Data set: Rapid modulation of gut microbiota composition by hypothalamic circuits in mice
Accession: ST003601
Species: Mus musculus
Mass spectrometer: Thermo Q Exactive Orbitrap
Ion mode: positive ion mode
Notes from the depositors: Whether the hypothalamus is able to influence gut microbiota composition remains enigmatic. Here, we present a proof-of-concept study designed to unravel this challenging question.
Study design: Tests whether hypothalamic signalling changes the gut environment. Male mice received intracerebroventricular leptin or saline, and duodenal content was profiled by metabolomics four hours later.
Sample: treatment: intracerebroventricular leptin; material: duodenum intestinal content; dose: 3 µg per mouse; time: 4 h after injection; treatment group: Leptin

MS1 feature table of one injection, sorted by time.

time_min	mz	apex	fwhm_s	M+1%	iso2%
22.69	115.0695	1.2e6	84	-	-
22.69	118.0661	1.9e5	13	-	-
22.69	209.9459	1.6e5	225	-	-
22.69	96.0444	1.5e5	700	-	-
22.69	111.0441	1.5e5	19	-	-
22.69	181.0971	3.7e4	187	-	-
22.69	189.1022	3.4e4	376	-	-
22.75	197.0008	4.2e5	392	-	-
22.75	610.5402	9.3e4	662	-	-
22.75	218.9809	3.2e4	132	-	-
22.80	90.9766	1.2e5	344	-	-
22.80	141.9582	6.8e4	141	-	-
22.80	154.9901	6.0e4	157	-	-
22.80	230.9149	3.4e4	161	-	-
22.80	114.0739	3.3e4	161	-	-
22.85	182.9851	1.3e6	893	-	-
22.85	226.9360	5.5e4	132	-	-
22.91	144.9821	1.3e6	71	-	-
22.91	180.9897	7.7e4	129	-	-
22.91	223.9616	4.6e4	161	-	-
23.01	104.1070	1.1e6	13	-	-
23.01	139.1190	9.6e5	13	-	-
23.01	130.1590	9.5e5	35	-	-
23.01	124.1000	5.6e5	13	-	-
23.01	91.0583	3.8e5	13	-	-
23.01	94.0620	1.7e5	13	-	-
23.01	217.1545	5.1e4	32	-	-
23.01	77.0426	4.1e4	29	-	-
23.01	122.0712	3.4e4	45	-	-
23.01	188.1281	3.2e4	71	-	-
23.12	83.0398	1.3e5	42	-	-
23.12	83.0814	7.0e4	13	-	-
23.18	79.9898	4.6e5	13	-	-
23.18	118.0662	1.4e5	29	-	-
23.18	213.1232	3.8e4	65	-	-
23.18	158.0811	3.7e4	106	-	-
23.23	286.6917	6.8e4	26	-	-
23.28	227.9254	3.3e4	161	-	-
23.39	120.0655	1.8e6	42	-	-
23.39	130.1590	9.2e5	23	-	-
23.39	86.0964	8.3e5	13	-	-
23.39	94.0620	8.0e5	13	-	-
23.39	156.0720	5.2e5	13	-	-
23.39	176.1134	3.5e5	42	-	-
23.39	70.0652	3.2e5	23	-	-
23.39	147.1127	3.0e5	23	-	-
23.39	91.0520	2.6e5	13	-	-
23.39	125.0759	2.2e5	42	-	-
23.39	133.0317	1.5e5	13	-	-
23.39	111.0441	1.4e5	13	-	-
23.39	87.0441	1.3e5	20	-	-
23.39	142.9480	1.1e5	167	-	-
23.39	152.0541	1.1e5	16	-	-
23.39	158.1175	9.8e4	16	-	-
23.39	117.0658	9.5e4	19	-	-
23.39	175.9542	9.4e4	232	-	-
23.39	83.0408	7.9e4	13	-	-
23.39	77.0912	7.3e4	36	-	-
23.39	121.0841	6.8e4	68	-	-
23.39	114.0984	6.8e4	87	-	-
23.39	662.5714	6.3e4	504	-	-
23.39	129.1046	5.8e4	32	-	-
23.39	172.1331	4.5e4	187	-	-
23.39	142.9385	4.4e4	219	-	-
23.39	293.8955	3.8e4	74	-	-
23.39	145.0971	3.5e4	174	-	-
23.39	172.0967	3.1e4	151	-	-
23.45	79.9898	5.3e5	26	-	-
23.45	83.0579	3.4e5	48	-	-
23.50	132.0967	5.2e4	36	-	-
23.61	144.9821	1.2e6	16	-	-
23.66	141.1134	4.5e5	26	-	-
23.66	75.0917	7.1e4	36	-	-
23.66	254.6529	5.8e4	52	-	-
23.66	185.9889	3.2e4	61	-	-
23.72	130.1590	9.1e5	52	-	-
23.72	88.0757	9.0e5	81	-	-
23.77	181.0143	1.2e5	55	-	-
23.77	203.9711	7.0e4	55	-	-
23.77	244.9975	3.7e4	77	-	-
23.82	184.9855	6.4e5	55	-	-
23.82	79.9897	4.9e5	13	-	-
23.82	199.0011	2.8e5	55	-	-
23.82	226.0119	2.4e5	55	9	32
23.82	186.9809	2.3e5	55	-	-
23.82	139.9878	2.3e5	58	-	-
23.82	201.9756	1.7e5	64	-	-
23.82	200.9966	9.5e4	58	-	-
23.82	141.9833	8.2e4	64	-	-
23.82	83.0814	5.6e4	16	-	-
23.82	215.9837	5.3e4	58	-	-
23.82	211.9463	5.3e4	45	-	-
23.82	183.0099	3.8e4	119	-	-
23.82	147.0845	3.7e4	55	-	-
23.82	217.9793	3.6e4	55	-	-
23.82	111.0202	3.5e4	58	-	-
23.88	114.0332	6.4e4	94	-	-
23.88	188.9785	4.0e4	45	-	-
23.93	115.0695	1.0e6	141	-	-
23.93	114.0623	1.9e5	74	-	-
23.93	114.0624	1.5e5	125	-	-
23.93	110.0600	1.2e5	193	-	-
24.04	144.9821	1.2e6	26	-	-
24.04	243.0020	9.4e4	68	-	-
24.09	132.0768	4.4e5	22	-	-
24.09	258.1097	6.1e4	13	-	-
24.09	131.5335	4.5e4	52	-	-
24.15	81.0481	4.1e4	29	-	-
24.20	88.0757	8.5e5	32	-	-
24.25	116.1070	9.4e4	241	-	-
24.31	82.0481	5.9e5	48	5	-
24.36	141.1134	4.5e5	77	-	-
24.36	195.9934	4.0e4	235	-	-
24.41	151.0614	1.7e6	35	-	-
24.79	79.9898	4.7e5	36	-	-
24.79	83.0804	1.3e5	103	-	-
24.79	83.0408	8.2e4	32	-	-
24.85	104.0706	1.0e6	55	-	-
24.85	225.2072	9.1e4	80	-	-
24.85	231.1701	4.1e4	61	-	-
24.90	116.0706	1.6e6	29	-	-
24.95	83.0400	1.3e5	23	-	-
25.11	83.0514	3.2e4	71	-	-
25.17	82.0527	4.9e4	226	-	-
25.22	130.1590	8.2e5	45	-	-
25.28	224.0115	1.4e5	321	-	-
25.28	199.9171	4.1e4	183	-	-
25.28	267.9624	3.7e4	183	-	-
25.33	144.9821	1.4e6	93	-	-
25.33	88.0757	7.4e5	106	-	-
25.33	79.9897	5.0e5	26	-	-
25.33	141.1134	3.9e5	16	-	-
25.33	114.0626	1.3e5	113	-	-
25.33	240.9435	5.0e4	196	-	-
25.33	438.3208	3.4e4	314	-	-
25.38	116.0706	1.6e6	29	-	-
25.38	104.0706	7.9e5	22	-	-
25.38	426.3209	7.7e4	68	-	-
25.38	292.2266	3.3e4	19	-	-
25.38	424.3052	3.2e4	482	-	-
25.59	104.0706	1.2e6	13	-	-
25.59	114.0735	3.3e4	38	-	-
25.70	82.0481	7.1e5	19	-	-
25.76	102.0913	4.1e5	344	-	-
25.76	141.1134	3.7e5	22	-	-
25.76	95.0631	3.9e4	58	-	-
25.86	81.0259	4.0e4	35	-	-
25.91	79.9898	5.2e5	29	-	-
25.91	230.2113	3.2e4	196	-	-
25.97	74.0965	1.5e6	35	-	-
25.97	83.0805	1.8e5	58	-	-
25.97	201.9909	8.2e4	151	-	-
25.97	425.3370	6.9e4	228	31	-
25.97	293.8956	6.3e4	167	-	-
25.97	227.9254	4.5e4	93	-	-
26.02	84.0574	4.6e5	64	-	-
26.02	83.0580	4.0e5	55	-	-
26.02	277.9217	8.5e4	174	-	-
26.02	250.9027	7.6e4	170	-	-
26.02	96.0574	6.9e4	58	-	-
26.02	250.9723	3.4e4	135	-	-
26.02	103.0947	3.3e4	87	-	-
26.29	76.0394	5.6e5	23	-	-
26.40	107.9668	1.5e6	196	-	-
26.45	144.9821	1.6e6	61	-	-
26.45	94.0525	4.4e5	55	-	-
26.45	192.9444	3.6e5	225	-	-
26.45	114.0626	9.5e4	103	-	-
26.50	165.9254	1.8e5	222	-	-
26.50	241.0016	1.4e5	228	-	-
26.50	183.9887	6.2e4	202	-	-
26.56	74.0965	1.2e6	23	-	-
26.67	83.0404	1.7e5	39	-	-
26.72	148.9933	6.7e5	247	-	-
26.72	84.0574	5.2e5	48	-	-
26.72	94.0525	5.0e5	45	-	-
26.72	108.0682	4.9e5	122	-	-
26.72	76.0393	4.8e5	16	-	-
26.72	60.0810	3.0e5	45	-	-
26.72	191.9620	3.8e4	270	-	-
26.72	266.8766	3.7e4	209	-	-
26.72	257.9336	3.6e4	193	-	-
26.72	218.9811	3.5e4	235	-	-
26.77	79.9898	4.9e5	23	-	-
26.77	199.9752	2.3e5	241	-	-
26.77	82.0527	7.0e4	106	-	-
26.77	167.9224	5.9e4	222	-	-
26.77	376.3411	3.3e4	106	-	-
26.83	74.0601	5.8e5	74	-	-
26.83	72.0808	5.1e5	90	-	-
26.83	223.8839	3.5e4	138	-	-
26.93	96.0637	4.0e5	19	-	-
26.99	83.0476	3.4e4	128	-	-
27.04	116.0706	1.8e6	32	-	-
27.04	130.1590	8.0e5	35	-	-
27.04	76.0393	6.9e5	19	-	-
27.04	83.0568	1.4e5	16	-	-
27.04	215.1388	8.3e4	16	-	-
27.04	210.1124	4.3e4	145	-	-
27.04	225.8810	3.3e4	68	-	-
27.04	190.1073	3.2e4	74	-	-
27.09	79.9898	4.7e5	32	-	-
27.15	95.0633	5.9e4	61	-	-
27.20	102.0913	4.9e5	80	-	-
27.20	60.0447	3.0e5	132	-	-
27.31	108.0682	5.9e5	26	-	-
27.36	116.0706	1.6e6	22	-	-
27.36	130.0862	1.4e6	186	-	-
27.36	76.0393	5.2e5	19	-	-
27.36	96.0637	4.5e5	22	-	-
27.36	213.9827	2.5e5	256	-	-
27.36	83.0398	2.1e5	38	-	-
27.36	114.0704	1.0e5	48	-	-
27.36	114.0622	9.2e4	74	-	-
27.36	215.9793	7.6e4	179	-	-
27.36	181.8993	6.6e4	186	-	-
27.36	81.0250	6.4e4	128	-	-
27.36	247.8468	6.1e4	103	-	-
27.36	134.0447	4.0e4	244	-	-
27.36	208.1191	3.7e4	193	-	-
27.36	213.1232	3.3e4	96	-	-
27.41	82.0481	8.4e5	48	-	-
27.41	208.9183	1.7e5	205	-	-
27.41	108.0574	1.4e5	431	-	-
27.41	84.0442	5.8e4	38	-	-
27.41	249.8438	4.3e4	93	-	-
27.47	60.0810	3.2e5	67	-	-
27.47	114.0717	6.5e4	19	-	-
27.47	154.0611	5.4e4	237	-	-
27.47	83.0713	4.1e4	48	-	-
27.57	125.9388	3.8e4	179	-	-
27.63	81.0482	6.2e4	48	-	-
27.73	96.0637	4.8e5	35	-	-
27.79	105.0424	1.6e6	19	-	-
27.79	108.0681	6.1e5	35	-	-
27.79	102.0913	5.7e5	39	-	-
27.79	74.0601	3.6e5	45	-	-
27.79	83.0805	2.5e5	93	-	-
27.79	230.9148	1.6e5	205	-	-
27.79	138.9953	8.1e4	186	-	-
27.79	189.8882	4.9e4	87	-	-
27.84	107.9668	1.4e6	35	-	-
27.84	76.0393	5.4e5	39	-	-
27.84	232.9115	1.2e5	186	-	-
27.95	84.0442	8.2e4	39	-	-
28.00	150.1277	3.2e4	311	-	-
28.06	104.1069	9.2e5	13	-	-
28.06	62.0603	3.4e5	92	-	-
28.06	160.1332	9.2e4	13	-	-
28.06	82.0527	8.6e4	92	-	-
28.06	135.0916	4.1e4	35	-	-
28.11	130.0862	1.7e6	29	-	-
28.11	116.0706	1.6e6	58	-	-
28.11	107.9668	1.1e6	26	-	-
28.11	82.0481	9.3e5	29	-	-
28.11	108.0681	6.7e5	29	-	-
28.11	83.0628	6.7e5	38	-	-
28.11	72.0808	5.8e5	51	-	-
28.11	83.0579	5.7e5	67	-	-
28.11	60.0447	5.4e5	55	-	-
28.11	67.0418	4.1e5	93	-	-
28.11	83.0806	2.6e5	19	-	-
28.11	390.2997	4.0e4	144	-	-
28.11	156.1019	3.3e4	96	-	-
28.16	172.9562	2.2e5	221	-	-
28.16	110.0200	2.1e5	137	-	-
28.16	81.0472	1.4e5	32	-	-
28.16	114.0626	7.6e4	67	-	-
28.16	81.0644	6.2e4	48	-	-
28.16	186.1237	3.2e4	19	-	-
28.16	216.1957	3.2e4	250	-	-
28.22	105.0424	1.6e6	26	-	-
28.22	101.0790	1.8e5	288	-	-
28.22	174.9533	7.1e4	183	-	-
28.22	81.0492	5.7e4	16	-	-
28.22	135.0790	3.3e4	151	-	-
28.22	180.0877	3.2e4	106	-	-
28.27	84.0574	7.9e5	67	-	-
28.32	74.0964	8.3e5	13	-	-
28.32	83.0529	9.7e4	32	-	-
28.32	84.0442	9.3e4	13	-	-
28.32	355.3395	4.8e4	163	-	-
28.32	503.5008	4.0e4	80	-	-
28.38	83.0809	2.8e5	42	-	-
28.38	227.9562	7.5e4	99	-	-
28.38	160.0968	3.4e4	67	-	-
28.48	83.0401	3.5e5	54	-	-
28.54	130.0862	1.6e6	22	-	-
28.54	108.0681	5.2e5	13	-	-
28.54	502.4980	8.8e4	186	-	-
28.59	83.0391	1.3e5	19	-	-
28.59	96.0574	7.0e4	192	-	-
28.59	196.9097	6.5e4	121	-	-
28.59	211.9519	3.3e4	224	-	-
28.64	130.1590	5.6e5	16	-	-
28.80	83.0687	6.1e4	57	-	-
28.85	782.5673	5.1e4	54	-	-
28.85	759.5714	4.8e4	48	-	-
28.85	786.5986	4.1e4	138	-	-
28.91	184.9329	1.8e5	157	-	-
28.91	81.0648	4.6e4	19	-	-
28.91	196.1080	3.5e4	64	-	-
28.96	116.0706	1.5e6	32	-	-
28.96	130.1590	7.2e5	67	-	-
28.96	108.0682	6.0e5	61	-	-
28.96	94.0525	5.3e5	89	-	-
28.96	74.0601	3.2e5	41	-	-
28.96	369.3511	7.4e4	70	36	-
28.96	198.9066	5.9e4	109	-	-
28.96	324.2893	5.1e4	189	-	-
28.96	140.0704	4.8e4	35	-	-
28.96	387.2889	3.5e4	57	-	-
29.01	137.0457	8.1e5	19	-	-
29.01	256.2632	5.9e4	70	-	-
29.01	83.0444	4.1e4	48	-	-
29.01	372.2891	3.2e4	54	-	-
29.12	83.0806	4.0e5	32	7	6
29.12	60.0810	3.1e5	19	-	-
29.12	186.9299	1.3e5	150	-	-
29.12	127.0502	7.4e4	51	-	-
29.12	113.0345	6.0e4	54	-	-
29.12	123.0997	3.6e4	392	-	-
29.17	116.0706	1.6e6	32	-	-
29.17	102.0913	1.2e6	86	6	-
29.17	74.0965	9.4e5	60	-	-
29.17	60.0447	7.9e5	99	-	-
29.17	61.0399	6.0e5	48	-	-
29.17	130.0498	2.8e5	89	-	-
29.17	225.9594	1.2e5	137	-	-
29.17	331.2834	3.9e4	73	-	-
29.17	159.1128	3.6e4	224	-	-
29.17	787.6026	3.3e4	54	-	-
29.23	105.0423	1.4e6	48	-	-
29.23	84.0574	9.8e5	73	8	-
29.23	83.0629	8.8e5	38	-	-
29.23	88.0392	7.7e5	121	-	-
29.23	130.1591	6.5e5	16	-	-
29.23	67.0418	3.9e5	99	-	-
29.23	409.3137	5.0e4	298	-	-
29.23	220.9773	4.5e4	112	-	-
29.23	300.2893	4.2e4	160	-	-
29.28	72.0808	7.2e5	13	-	-
29.28	74.0601	2.9e5	45	-	-
29.28	355.2835	5.9e4	48	-	-
29.28	280.2631	5.8e4	96	-	-
29.28	82.0654	3.7e4	32	-	-
29.33	83.0696	6.9e4	19	-	-
29.38	74.0966	7.4e5	19	-	-
29.38	284.2944	3.1e4	51	-	-
29.44	72.0809	6.6e5	42	-	-
29.44	140.0706	5.1e4	42	-	-
29.49	61.0400	4.0e5	16	-	-
29.60	83.0396	2.1e5	32	-	-
29.65	81.0423	1.1e5	55	-	-
29.71	96.0637	4.1e5	19	-	-
29.81	81.0252	5.1e4	77	-	-
29.87	105.0423	1.0e6	16	-	-
29.87	72.0808	6.1e5	13	-	-
29.87	151.0584	3.3e4	26	-	-
29.92	82.0527	7.7e4	55	-	-
30.03	105.0423	1.0e6	19	-	-
30.08	114.0621	5.6e4	116	-	-
30.13	84.0807	1.4e6	81	-	-
30.13	137.0458	6.9e5	55	-	-
30.13	108.0682	5.8e5	32	-	-
30.13	96.0637	4.2e5	19	-	-
30.13	76.0393	3.7e5	58	-	-
30.13	74.0601	2.3e5	23	-	-
30.13	83.0809	1.9e5	23	-	-
30.24	79.9898	3.8e5	71	-	-
30.24	81.0253	5.1e4	68	-	-
30.35	130.1590	7.5e5	23	-	-
30.35	96.0573	5.7e4	36	-	-
30.35	114.0702	5.6e4	55	-	-
30.41	108.0682	5.8e5	32	-	-
30.46	105.0423	1.1e6	32	-	-
30.46	81.0647	4.8e4	58	-	-
30.51	96.0637	4.0e5	23	-	-
30.51	96.0573	5.7e4	13	-	-
30.57	82.0481	6.8e5	16	-	-
30.73	137.0458	6.5e5	52	-	-
30.73	96.0637	4.6e5	16	-	-
30.78	94.0525	4.4e5	16	-	-
30.78	114.0706	4.8e4	55	-	-
30.84	81.0423	1.0e5	39	-	-
30.89	151.0614	1.7e6	16	-	-
30.89	88.0757	4.9e5	23	-	-
30.89	81.0257	4.7e4	52	-	-
30.94	146.9803	9.1e5	385	-	-
30.94	130.1590	8.5e5	39	-	-
30.94	72.0808	7.5e5	74	-	-
30.94	76.0393	3.5e5	36	-	-
30.94	60.0447	3.5e5	74	-	-
31.00	82.0486	5.8e5	23	-	-
31.32	105.0424	7.8e5	16	-	-
31.32	83.0396	1.7e5	29	-	-
31.32	83.0798	9.9e4	26	-	-
31.38	130.1590	9.9e5	26	-	-
31.38	108.0682	6.1e5	45	-	-
31.38	83.0807	1.8e5	58	-	-
